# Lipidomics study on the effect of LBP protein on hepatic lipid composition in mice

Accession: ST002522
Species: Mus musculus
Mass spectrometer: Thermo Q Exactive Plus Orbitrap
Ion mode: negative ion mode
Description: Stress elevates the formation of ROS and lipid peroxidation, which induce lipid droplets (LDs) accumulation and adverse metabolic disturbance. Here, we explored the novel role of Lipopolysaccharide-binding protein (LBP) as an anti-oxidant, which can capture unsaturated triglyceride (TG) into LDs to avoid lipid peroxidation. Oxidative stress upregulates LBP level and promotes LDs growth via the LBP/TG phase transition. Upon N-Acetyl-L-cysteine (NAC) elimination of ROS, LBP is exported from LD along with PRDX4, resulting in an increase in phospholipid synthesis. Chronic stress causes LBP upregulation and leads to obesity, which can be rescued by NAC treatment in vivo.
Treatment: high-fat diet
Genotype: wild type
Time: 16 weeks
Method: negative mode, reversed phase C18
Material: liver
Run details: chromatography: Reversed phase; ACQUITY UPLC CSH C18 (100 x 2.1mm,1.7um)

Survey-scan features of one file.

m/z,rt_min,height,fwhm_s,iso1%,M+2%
205.0237,3.11,5.9e4,40,-,-
225.1476,3.11,5.6e4,26,-,-
538.2646,3.13,1.9e5,9,-,-
564.2676,3.13,1.8e5,11,-,-
814.2240,3.13,1.6e5,11,-,-
983.6031,3.13,1.5e5,8,52,-
716.2053,3.13,1.5e5,14,28,-
632.2538,3.13,1.5e5,11,-,-
578.2733,3.13,1.3e5,7,-,-
700.2397,3.13,1.1e5,8,-,-
694.2192,3.13,1.1e5,12,-,-
565.2847,3.13,9.0e4,8,-,-
594.2861,3.13,8.6e4,7,-,-
778.1751,3.13,8.6e4,8,-,-
882.2112,3.13,8.4e4,7,-,-
622.2363,3.13,6.8e4,11,-,-
570.2762,3.13,6.4e4,9,-,-
762.2076,3.13,5.9e4,9,-,-
690.2221,3.13,5.9e4,11,-,-
768.2262,3.13,5.5e4,7,-,-
253.1425,3.13,4.8e4,17,-,-
527.3552,3.13,4.5e4,65,-,-
746.2384,3.15,3.0e5,7,38,-
600.2563,3.15,2.0e5,7,-,-
752.2551,3.15,2.0e5,9,-,-
204.9549,3.15,1.2e5,409,-,-
784.1924,3.15,8.8e4,11,-,-
606.2526,3.15,8.5e4,12,-,-
365.8820,3.15,7.8e4,17,-,-
846.1618,3.15,6.8e4,8,-,-
540.2620,3.15,6.7e4,12,-,-
328.0561,3.15,6.7e4,13,-,-
830.1935,3.15,6.6e4,15,-,-
710.1887,3.15,6.3e4,11,-,-
578.3427,3.15,6.2e4,17,-,-
229.9963,3.15,5.2e4,8,-,-
271.0051,3.15,4.8e4,13,-,-
513.3398,3.17,6.2e4,15,-,-
201.1477,3.17,5.0e4,38,-,-
506.3217,3.20,2.1e5,12,25,-
379.0801,3.20,4.8e4,24,-,-
289.8836,3.20,4.7e4,9,-,-
203.0906,3.24,4.5e4,114,-,-
627.3485,3.26,6.4e4,9,-,-
449.1603,3.30,6.7e4,10,-,-
515.1860,3.30,6.2e4,11,-,-
489.1874,3.30,5.2e4,12,-,-
439.2054,3.30,4.8e4,7,-,-
390.8677,3.33,1.5e5,11,-,-
439.1318,3.33,6.0e4,8,-,-
340.8334,3.33,4.7e4,12,-,-
225.8955,3.35,3.4e5,6,-,-
215.8668,3.35,3.0e5,7,-,-
239.9477,3.35,2.9e5,6,-,-
336.8564,3.35,2.1e5,10,-,-
217.8637,3.35,1.8e5,8,-,-
229.9138,3.35,1.5e5,14,-,-
262.8045,3.35,1.3e5,12,-,-
326.8276,3.35,1.3e5,7,-,-
227.8926,3.35,1.2e5,11,-,-
216.8162,3.35,1.1e5,10,-,-
241.9447,3.35,1.1e5,7,-,-
304.2342,3.35,1.1e5,13,-,-
349.8636,3.35,9.3e4,7,-,-
270.7990,3.35,8.7e4,12,-,-
339.8361,3.35,7.0e4,8,-,-
233.9286,3.35,6.8e4,20,-,-
335.8595,3.35,6.2e4,11,-,-
352.8516,3.35,5.8e4,6,-,-
297.9011,3.35,5.4e4,14,-,-
534.8009,3.35,5.3e4,35,-,-
511.8163,3.35,4.7e4,12,-,-
248.8854,3.35,4.6e4,18,-,-
692.4465,3.37,7.9e4,10,-,-
391.2232,3.37,4.7e4,11,-,-
802.5565,3.40,3.8e5,6,44,-
804.5709,3.40,3.3e5,7,-,-
830.5869,3.40,1.4e5,16,-,-
827.5597,3.40,1.0e5,11,-,-
588.3276,3.40,5.6e4,14,-,-
342.2449,3.44,7.9e4,15,-,-
310.8555,3.47,6.2e4,61,-,-
608.8070,3.47,6.1e4,15,-,-
262.7670,3.49,3.0e5,4,-,-
260.7701,3.49,2.4e5,4,-,-
264.7650,3.49,1.8e5,4,-,-
219.8435,3.49,1.4e5,6,-,-
478.8492,3.49,5.3e4,22,-,-
554.3793,3.51,4.9e4,11,-,-
582.3742,3.53,1.5e5,11,-,-
490.9291,3.56,4.8e4,114,-,-
464.3114,3.58,1.5e5,11,25,-
465.1872,3.58,6.0e4,8,-,-
491.1867,3.58,5.5e4,11,-,-
541.1689,3.58,4.9e4,7,-,-
463.2859,3.58,4.8e4,11,-,-
279.2309,3.60,1.3e5,12,-,-
313.2726,3.67,6.9e4,10,-,-
466.3270,3.72,8.9e4,11,34,-
354.9549,3.72,6.1e4,73,-,-
494.3222,3.74,1.4e5,11,27,-
215.0237,3.74,4.9e4,30,-,-
722.4576,3.83,1.7e5,15,44,-
553.4554,3.87,1.3e5,11,36,-
422.9420,3.87,6.8e4,35,-,-
543.4263,3.87,6.0e4,10,-,-
570.4454,3.87,5.6e4,11,-,-
582.8164,3.87,4.8e4,29,-,-
635.3623,3.92,1.2e5,11,-,-
722.7902,4.04,4.4e4,49,-,-
585.2514,4.15,4.6e4,12,-,-
468.2996,4.17,9.4e4,10,-,-
550.2790,4.19,2.4e5,12,41,-
601.2761,4.19,2.2e5,12,37,-
669.2632,4.19,1.5e5,8,35,-
663.2461,4.19,9.2e4,12,-,-
523.2597,4.19,8.2e4,11,-,-
737.2497,4.19,6.5e4,12,-,-
645.3647,4.19,5.7e4,12,-,-
214.9518,4.19,5.4e4,15,-,-
799.2205,4.19,4.9e4,10,-,-
577.3149,4.19,4.7e4,16,-,-
679.2179,4.19,4.7e4,11,-,-
595.2592,4.22,1.1e5,12,-,-
731.2330,4.22,8.5e4,11,-,-
229.9140,4.22,7.5e4,7,-,-
262.7670,4.22,6.9e4,11,-,-
252.7759,4.22,6.1e4,16,-,-
549.2624,4.22,5.6e4,7,-,-
264.7647,4.22,5.1e4,19,-,-
239.9476,4.22,5.0e4,14,-,-
390.8687,4.22,4.8e4,33,-,-
336.8564,4.24,6.6e4,27,-,-
268.7509,4.24,4.5e4,11,-,-
696.7901,4.24,4.4e4,19,-,-
299.1842,4.26,4.4e4,191,-,-
596.3902,4.28,2.6e5,12,35,-
301.5418,4.28,5.7e4,57,-,-
247.8079,4.33,1.4e5,76,-,-
271.0054,4.35,4.6e4,47,-,-
245.1012,4.37,4.6e4,88,-,-
446.8434,4.46,5.0e4,50,-,-
520.8469,4.48,8.2e4,54,-,-
424.9084,4.48,7.4e4,144,-,-
706.8168,4.53,5.0e4,65,-,-
508.3374,4.55,1.4e5,12,32,-
390.8696,4.55,5.3e4,12,-,-
427.8559,4.55,4.6e4,91,-,-
524.8453,4.58,1.8e5,272,-,-
433.8692,4.58,5.0e4,46,-,-
299.2205,4.58,4.7e4,178,-,-
440.8859,4.60,3.3e5,94,-,-
441.1871,4.60,9.5e4,12,24,-
517.1689,4.60,7.8e4,11,-,-
356.9196,4.60,7.2e4,91,-,-
686.8341,4.60,6.8e4,64,-,-
256.2343,4.60,5.6e4,15,-,-
214.9923,4.60,4.6e4,20,-,-
372.8990,4.62,2.6e5,96,-,-
644.8471,4.62,1.1e5,119,-,-
467.3171,4.62,1.0e5,11,36,-
467.1863,4.62,8.3e4,9,-,-
491.1697,4.62,7.2e4,9,-,-
502.8555,4.62,5.8e4,58,-,-
612.8305,4.62,4.9e4,34,-,-
456.8584,4.64,2.6e5,263,-,-
508.8727,4.64,2.6e5,95,-,-
248.8980,4.64,1.8e5,96,-,-
288.9344,4.64,1.6e5,96,17,-
384.8723,4.64,1.4e5,101,-,-
592.8331,4.64,1.4e5,154,-,-
660.8199,4.64,9.5e4,58,-,-
586.8160,4.64,6.7e4,54,-,-
638.8300,4.64,6.6e4,54,-,-
415.1892,4.64,4.9e4,9,-,-
624.8647,4.64,4.9e4,43,-,-
501.8564,4.64,4.8e4,16,-,-
515.8927,4.64,4.5e4,49,-,-
588.8339,4.66,6.1e4,19,-,-
434.8690,4.66,4.4e4,61,-,-
570.8427,4.69,6.8e4,61,-,-
598.7900,4.69,5.9e4,30,-,-
319.8871,4.69,4.5e4,24,-,-
479.3169,4.71,5.5e4,11,-,-
289.8834,4.76,6.5e4,46,-,-
582.8158,4.76,5.5e4,23,-,-
558.9161,4.76,4.7e4,100,-,-
566.8335,4.78,9.6e4,84,-,-
650.8007,4.78,5.6e4,82,-,-
281.2466,4.83,3.3e5,14,23,-
493.2027,4.83,8.2e4,10,-,-
349.2336,4.83,6.3e4,8,-,-
344.1331,4.83,4.7e4,35,-,-
576.8605,4.85,1.9e5,73,-,-
467.2031,4.85,9.7e4,11,-,-
414.8867,4.85,7.9e4,38,-,-
543.1842,4.85,7.8e4,11,-,-
517.1851,4.85,6.5e4,11,-,-
518.8286,4.85,6.1e4,66,-,-
514.8302,4.85,5.4e4,33,-,-
505.3293,4.85,4.7e4,53,-,-
498.8461,4.87,9.6e4,99,-,-
379.9191,4.87,5.8e4,81,-,-
447.9060,4.87,5.1e4,43,-,-
379.0801,4.87,4.6e4,47,-,-
482.8734,4.89,7.8e4,53,-,-
618.8480,4.89,7.2e4,66,-,-
508.3529,4.91,2.9e5,12,35,-
550.8604,4.91,8.1e4,104,-,-
576.3410,4.91,4.9e4,11,-,-
316.8851,4.96,1.4e5,96,-,-
628.8040,5.07,4.5e4,81,-,-
239.9475,5.10,4.4e5,9,-,-
258.9140,5.10,3.4e5,5,-,-
239.9011,5.10,3.3e5,12,-,-
540.8172,5.10,2.6e5,7,-,-
233.9286,5.10,2.3e5,11,-,-
207.9293,5.10,2.2e5,9,-,-
247.9809,5.10,1.7e5,9,-,-
443.8277,5.10,1.5e5,8,-,-
375.8409,5.10,1.5e5,7,-,-
252.7759,5.10,1.4e5,8,-,-
285.9064,5.10,1.2e5,8,-,-
262.7670,5.10,9.9e4,16,-,-
232.9299,5.10,8.6e4,14,-,-
378.8571,5.10,8.1e4,7,-,-
522.1923,5.10,7.9e4,8,-,-
608.8056,5.10,7.8e4,18,-,-
390.8684,5.10,7.5e4,7,-,-
260.7700,5.10,6.7e4,9,-,-
450.8417,5.10,5.5e4,102,-,-
264.7648,5.10,5.4e4,16,-,-
273.1324,5.10,4.9e4,108,-,-
676.7934,5.10,4.7e4,18,-,-
467.2395,5.10,4.6e4,22,-,-
264.8707,5.10,4.5e4,72,-,-
254.9372,5.12,8.6e4,178,-,-
332.8577,5.12,7.2e4,327,-,-
279.8547,5.12,6.8e4,24,-,-
430.8588,5.12,6.4e4,123,-,-
327.9190,5.12,5.0e4,20,-,-
438.8713,5.12,4.9e4,53,-,-
404.9266,5.12,4.4e4,37,-,-
370.2761,5.14,1.4e5,15,27,-
945.4827,5.25,1.9e5,14,47,-
472.3330,5.25,4.5e4,22,-,-
736.5151,5.30,3.3e5,8,45,-
301.5439,5.30,9.3e4,12,-,-
1013.4688,5.32,7.2e4,20,-,-
582.8170,5.32,4.9e4,16,-,-
341.3036,5.34,7.9e4,9,-,-
494.3580,5.41,7.4e4,8,-,-
301.5400,5.41,4.4e4,8,-,-
604.8065,5.43,5.6e4,57,-,-
214.9982,5.52,1.2e5,145,-,-
553.4552,5.55,3.9e5,8,39,10
543.4264,5.55,2.1e5,8,38,37
570.4456,5.55,2.0e5,8,32,-
215.0649,5.57,4.5e4,108,-,-
249.8059,5.59,6.5e4,51,-,-
588.6875,5.59,6.1e4,28,-,-
214.9982,5.70,7.9e4,7,-,-
708.8237,5.70,5.4e4,57,-,-
590.4424,5.75,8.0e4,8,29,-
444.8880,5.75,5.3e4,55,-,-
469.0180,5.75,5.2e4,53,-,-
433.8694,5.75,4.5e4,40,-,-
336.8565,5.77,1.1e5,11,-,-
214.9924,5.77,4.7e4,15,-,-
455.0988,5.81,1.1e5,188,-,-
536.8185,5.86,6.1e4,12,-,-
653.4592,5.86,6.0e4,9,-,-
656.8184,5.86,5.2e4,30,-,-
231.0027,5.86,4.4e4,30,-,-
882.5445,5.86,4.4e4,22,-,-
468.8319,5.88,6.6e4,31,-,-
624.4206,5.90,5.1e4,8,-,-
336.8562,5.93,1.5e5,8,-,-
225.8953,5.93,1.4e5,7,-,-
540.3270,5.93,1.3e5,7,-,-
262.7670,5.93,1.1e5,9,-,-
260.7699,5.93,9.3e4,5,-,-
262.8045,5.93,7.4e4,8,-,-
375.8407,5.93,6.7e4,13,-,-
390.8678,5.93,6.4e4,14,-,-
608.8058,5.93,4.9e4,12,-,-
233.9284,5.93,4.7e4,40,-,-
522.1916,5.93,4.4e4,22,-,-
933.4845,5.95,8.4e4,8,-,-
834.5459,5.97,1.0e5,15,63,-
316.8728,5.97,6.9e4,14,-,-
536.3836,6.02,5.7e4,9,-,-
734.8243,6.02,5.0e4,28,-,-
712.8337,6.06,6.5e4,70,-,-
513.3398,6.06,4.8e4,69,-,-
792.7916,6.08,4.7e4,9,-,-
556.8772,6.11,8.7e4,111,-,-
718.8511,6.11,7.3e4,111,-,-
604.8681,6.11,6.3e4,42,-,-
232.9297,6.11,4.9e4,34,-,-
673.3892,6.13,1.2e5,7,38,-
791.4825,6.13,9.2e4,11,51,-
634.8206,6.13,7.6e4,68,-,-
311.9322,6.13,4.6e4,164,-,-
360.9717,6.13,4.6e4,154,-,-
754.8204,6.13,4.5e4,13,-,-
326.9010,6.15,4.1e5,352,-,-
462.8755,6.15,2.9e5,243,-,-
472.8303,6.15,2.2e5,7,-,-
530.8625,6.15,2.2e5,163,-,-
598.8502,6.15,1.6e5,184,-,-
540.8175,6.15,1.1e5,5,-,-
858.5457,6.15,9.3e4,7,-,-
400.8447,6.15,7.7e4,113,-,-
307.8534,6.15,6.7e4,13,-,-
386.8567,6.15,6.4e4,103,-,-
446.8286,6.15,5.6e4,40,-,-
520.8316,6.15,5.5e4,9,-,-
375.8411,6.15,5.0e4,19,-,-
608.8061,6.15,4.9e4,16,-,-
582.8052,6.15,4.8e4,18,-,-
925.5132,6.17,4.8e4,27,-,-
909.4847,6.20,7.1e4,5,-,-
694.4257,6.22,4.7e4,5,-,-
728.8073,6.24,5.8e4,211,-,-
913.5782,6.26,1.4e5,5,39,-
283.2621,6.26,1.2e5,13,-,-
514.8897,6.29,3.8e5,167,-,-
582.8772,6.29,2.3e5,206,-,-
469.2184,6.29,5.7e4,8,-,-
495.2175,6.29,5.2e4,5,-,-
915.5935,6.31,2.6e5,7,62,-
961.5991,6.31,1.9e5,7,61,-
951.5717,6.31,1.9e5,7,42,39
666.8375,6.31,1.1e5,95,-,-
867.5127,6.31,5.4e4,9,-,-
560.8824,6.33,5.7e4,18,-,-
560.4319,6.35,2.7e5,7,40,-
602.4427,6.35,2.4e5,8,31,-
650.8643,6.35,1.3e5,117,-,-
300.8999,6.35,7.3e4,198,-,-
526.8641,6.35,5.6e4,87,-,-
243.1946,6.35,4.9e4,131,-,-
885.4847,6.38,1.6e5,9,66,-
953.4718,6.38,7.5e4,9,-,-
214.9495,6.38,5.4e4,73,-,-
433.3423,6.40,1.7e5,27,24,-
923.5008,6.42,1.1e5,12,47,-
969.0118,6.42,9.2e4,7,-,-
590.4427,6.44,1.4e5,7,-,-
215.0236,6.44,5.2e4,23,-,-
708.8244,6.44,4.9e4,94,-,-
858.5455,6.44,4.6e4,8,-,-
515.8924,6.46,4.6e4,142,-,-
505.3294,6.49,1.8e5,11,46,-
306.9169,6.49,1.6e5,141,-,-
436.8743,6.49,1.2e5,115,-,-
452.8598,6.49,8.8e4,176,-,-
604.8062,6.49,5.5e4,39,-,-
254.9150,6.51,2.2e5,168,-,-
578.8655,6.51,8.6e4,94,-,-
587.2360,6.51,7.8e4,12,-,-
588.6873,6.53,7.3e4,24,-,-
511.8491,6.53,4.6e4,84,-,-
536.8805,6.56,9.6e4,113,-,-
832.5330,6.56,9.1e4,6,-,-
743.4829,6.56,6.5e4,8,-,-
624.8645,6.58,8.2e4,81,-,-
504.8619,6.60,1.1e5,114,-,-
492.8953,6.60,7.1e4,57,-,-
334.8952,6.60,5.5e4,86,-,-
215.0176,6.62,1.1e5,161,-,-
488.8905,6.62,7.7e4,47,-,-
336.9392,6.62,6.2e4,115,-,-
333.9357,6.62,5.2e4,35,-,-
317.9490,6.62,4.7e4,96,-,-
497.8617,6.65,4.5e4,16,-,-
861.4839,6.67,7.4e4,7,-,-
843.5129,6.69,1.8e5,7,55,-
691.4238,6.69,1.7e5,7,-,-
294.9512,6.69,1.3e5,214,-,-
572.8499,6.69,8.9e4,84,-,-
599.4887,6.69,8.7e4,5,-,-
404.8792,6.69,6.1e4,104,-,-
854.4922,6.69,5.5e4,7,-,-
550.1672,6.69,4.5e4,26,-,-
609.5177,6.71,1.7e5,7,36,-
656.8179,6.71,7.6e4,35,-,-
322.9018,6.76,1.4e5,117,-,-
393.8909,6.76,6.6e4,61,-,-
404.9264,6.76,5.2e4,125,-,-
520.8309,6.76,4.7e4,16,-,-
390.8892,6.78,1.1e5,133,-,-
458.8765,6.78,7.8e4,161,-,-
778.4981,6.78,5.1e4,14,-,-
262.1359,6.78,4.4e4,73,-,-
642.4348,6.80,1.8e5,7,30,-
710.4212,6.80,6.6e4,5,-,-
724.8054,6.80,5.5e4,69,-,-
577.4489,6.80,5.5e4,5,-,-
